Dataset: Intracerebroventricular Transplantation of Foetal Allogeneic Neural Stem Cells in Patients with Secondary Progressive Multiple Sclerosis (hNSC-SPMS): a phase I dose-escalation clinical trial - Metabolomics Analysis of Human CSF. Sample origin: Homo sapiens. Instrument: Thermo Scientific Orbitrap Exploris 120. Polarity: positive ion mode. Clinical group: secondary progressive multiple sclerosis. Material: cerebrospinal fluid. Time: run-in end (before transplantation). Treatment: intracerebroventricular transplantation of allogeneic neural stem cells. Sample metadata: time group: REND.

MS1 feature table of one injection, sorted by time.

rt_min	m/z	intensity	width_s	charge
0.63	728.8613	1.4e5	1	-
0.63	660.8730	1.3e5	1	-
0.63	334.9152	1.1e5	2	-
0.63	538.8775	9.7e4	1	-
0.63	494.9052	9.2e4	1	-
0.64	714.8629	5.0e5	2	1
0.64	782.8506	3.7e5	1	2
0.64	146.1652	3.1e5	4	-
0.64	715.3644	1.6e5	1	2
0.64	892.8196	1.5e5	1	-
0.64	756.8450	1.4e5	1	-
0.64	156.0421	1.4e5	2	-
0.64	919.3260	1.3e5	1	-
0.64	722.8517	1.3e5	1	-
0.64	402.9026	1.3e5	2	-
0.64	599.0018	1.2e5	1	-
0.64	772.3544	1.2e5	1	-
0.64	606.8645	1.1e5	1	-
0.64	470.8899	1.1e5	1	-
0.64	968.7957	1.0e5	1	-
0.64	952.8193	7.1e5	2	1
0.64	623.8792	6.6e5	2	-
0.64	140.0683	5.6e5	3	-
0.64	794.3492	5.5e5	1	2
0.64	304.8944	4.8e5	2	-
0.64	440.8694	3.2e5	2	-
0.64	589.8856	2.5e5	1	-
0.64	383.2041	1.8e5	3	-
0.64	624.3802	1.7e5	1	-
0.64	712.8194	1.6e5	1	-
0.64	236.9069	1.5e5	2	-
0.64	395.0391	1.2e5	2	-
0.64	259.0642	1.0e5	2	-
0.64	810.8254	9.0e4	1	-
0.64	203.2231	6.5e4	2	-
0.65	635.3783	7.7e5	1	-
0.65	929.8224	7.1e5	1	1
0.65	699.8544	6.8e5	1	-
0.65	220.9345	6.7e5	2	-
0.65	733.8481	6.4e5	1	1
0.65	880.8192	6.0e5	1	-
0.65	963.8162	5.7e5	1	-
0.65	601.3845	5.7e5	1	-
0.65	767.8416	5.6e5	1	1
0.65	726.3615	5.2e5	2	2
0.65	760.3553	5.2e5	2	2
0.65	692.3678	5.0e5	2	1
0.65	862.3363	4.6e5	2	2
0.65	628.8590	4.6e5	1	-
0.65	896.3304	4.5e5	1	2
0.65	941.3217	4.4e5	1	-
0.65	161.1284	3.7e5	3	-
0.65	658.3744	3.5e5	2	-
0.65	321.2400	3.4e5	4	1
0.65	381.2977	3.2e5	4	-
0.65	903.8161	3.2e5	1	-
0.65	542.9277	2.9e5	1	-
0.65	918.8251	2.8e5	2	-
0.65	631.8674	2.8e5	1	-
0.65	937.8093	2.8e5	1	-
0.65	508.8568	2.5e5	2	-
0.65	372.8819	2.4e5	2	-
0.65	169.0947	2.4e5	2	-
0.65	291.1931	2.3e5	4	-
0.65	195.0992	2.3e5	3	-
0.65	576.8445	2.3e5	2	-
0.65	900.8084	2.3e5	1	-
0.65	678.9031	2.2e5	1	-
0.65	319.2243	2.0e5	4	-
0.65	690.8829	1.9e5	1	-
0.65	298.1874	1.9e5	2	-
0.65	851.3386	1.7e5	2	2
0.65	644.8319	1.6e5	2	-
0.65	746.8903	1.5e5	1	-
0.65	463.0266	1.2e5	1	-
0.65	305.1724	8.4e4	2	-
0.65	718.8381	7.8e5	1	-
0.65	310.9129	7.7e5	1	-
0.65	642.8632	7.2e5	1	-
0.65	786.8255	6.7e5	1	-
0.65	424.8971	6.4e5	1	-
0.65	914.8132	5.9e5	1	-
0.65	801.8354	5.9e5	1	-
0.65	854.8129	5.5e5	1	-
0.65	560.8717	5.2e5	1	-
0.65	356.9100	4.9e5	2	-
0.65	492.8843	4.8e5	1	-
0.65	174.9380	4.7e5	2	-
0.65	406.9527	4.2e5	1	-
0.65	191.0767	4.2e5	2	-
0.65	665.8612	4.1e5	1	-
0.65	185.0420	4.0e5	3	-
0.65	696.8463	3.8e5	2	-
0.65	764.8331	3.6e5	2	-
0.65	922.8005	3.6e5	1	-
0.65	707.1694	3.5e5	4	1
0.65	411.0938	3.4e5	4	-
0.65	474.9403	3.3e5	1	-
0.65	745.3464	3.1e5	1	-
0.65	832.8206	2.9e5	2	-
0.65	327.0516	2.8e5	2	-
0.65	149.0186	2.4e5	2	-
0.65	152.9471	2.3e5	2	-
0.65	610.9152	2.2e5	1	-
0.65	166.0474	2.1e5	3	-
0.65	775.8281	2.0e5	1	-
0.65	707.8412	1.8e5	1	3
0.65	176.1223	1.7e5	3	-
0.65	338.9651	1.7e5	1	-
0.65	562.1293	1.5e5	3	-
0.65	209.1148	1.5e5	3	-
0.65	181.0471	1.4e5	3	-
0.65	265.1774	1.4e5	3	-
0.65	193.1311	1.3e5	3	-
0.65	193.0947	1.3e5	3	-
0.65	277.2138	1.2e5	3	-
0.65	168.0631	1.1e5	2	-
0.65	376.9421	1.1e5	3	-
0.65	256.9621	1.1e5	1	-
0.66	365.1935	4.5e5	4	-
0.66	205.1547	3.9e5	2	-
0.66	106.9508	3.4e5	2	-
0.66	178.0587	1.9e5	2	-
0.66	337.0751	1.3e5	4	-
0.66	325.2349	1.1e5	3	-
0.66	131.9037	9.4e4	3	-
0.66	200.0407	2.6e5	2	-
0.66	183.1103	2.1e5	2	-
0.66	287.0703	1.9e5	1	-
0.66	181.0835	1.5e5	3	-
0.66	106.0265	1.3e5	2	-
0.66	305.2452	1.2e5	4	-
0.66	714.6719	7.1e5	1	-
0.66	150.9323	4.8e5	1	-
0.66	441.1886	4.2e5	3	-
0.66	487.1090	2.8e5	3	-
0.66	575.1056	1.4e5	4	-
0.66	122.0578	1.1e5	3	-
0.67	224.8649	7.5e5	1	-
0.67	396.7436	4.8e5	1	-
0.67	561.1278	3.3e5	4	-
0.67	354.2696	2.8e5	4	-
0.67	434.9006	1.5e5	1	-
0.67	501.0866	1.1e5	3	-
0.67	270.7976	7.5e5	1	-
0.67	98.9190	7.2e5	1	-
0.67	554.6459	6.4e5	1	-
0.67	274.7917	5.5e5	1	-
0.67	332.7505	5.1e5	1	-
0.67	458.6965	4.6e5	1	-
0.67	214.8360	3.3e5	1	-
0.67	112.8959	1.9e5	1	-
0.67	259.0276	1.9e5	2	-
0.67	150.0137	1.1e5	2	-
0.68	364.9161	7.6e5	1	-
0.68	330.7533	7.5e5	1	-
0.68	504.6295	6.7e5	1	-
0.68	308.9546	6.4e5	1	-
0.68	424.8719	6.3e5	2	-
0.68	564.5851	6.2e5	1	-
0.68	482.8305	6.2e5	1	-
0.68	450.6650	5.8e5	1	-
0.68	156.0767	5.7e5	1	-
0.68	544.6171	5.5e5	1	-
0.68	378.7291	5.5e5	1	-
0.68	508.6234	5.3e5	1	-
0.68	386.7149	5.2e5	1	-
0.68	328.7563	5.1e5	1	-
0.68	622.5437	5.0e5	1	-
0.68	444.6736	4.6e5	1	-
0.68	540.7894	4.5e5	1	-
0.68	225.0345	4.5e5	1	-
0.68	566.5821	4.4e5	1	-
0.68	142.9005	4.4e5	1	-
0.68	562.5880	4.3e5	1	-
0.68	422.8748	4.3e5	1	-
0.68	484.8276	4.3e5	1	-
0.68	600.7451	4.3e5	1	-
0.68	250.9959	4.0e5	1	-
0.68	800.4140	4.0e5	1	-
0.68	316.9863	3.9e5	1	-
0.68	602.5758	3.6e5	1	-
0.68	658.7052	2.8e5	2	-
0.68	212.8389	2.5e5	2	-
0.68	538.7918	2.3e5	1	-
0.68	368.9103	2.1e5	1	-
0.68	170.9698	1.9e5	1	-
0.68	602.7420	1.5e5	1	-
0.68	310.9516	8.1e4	1	-
0.68	263.0737	7.7e5	2	-
0.68	612.7573	7.5e5	1	-
0.68	610.7601	7.4e5	1	-
0.68	668.7188	7.2e5	1	-
0.68	380.9226	7.2e5	1	-
0.68	140.0682	6.9e5	2	-
0.68	152.0318	6.8e5	1	-
0.68	552.8015	6.6e5	1	-
0.68	846.5887	6.3e5	1	-
0.68	188.1393	5.9e5	1	-
0.68	844.5917	5.8e5	1	-
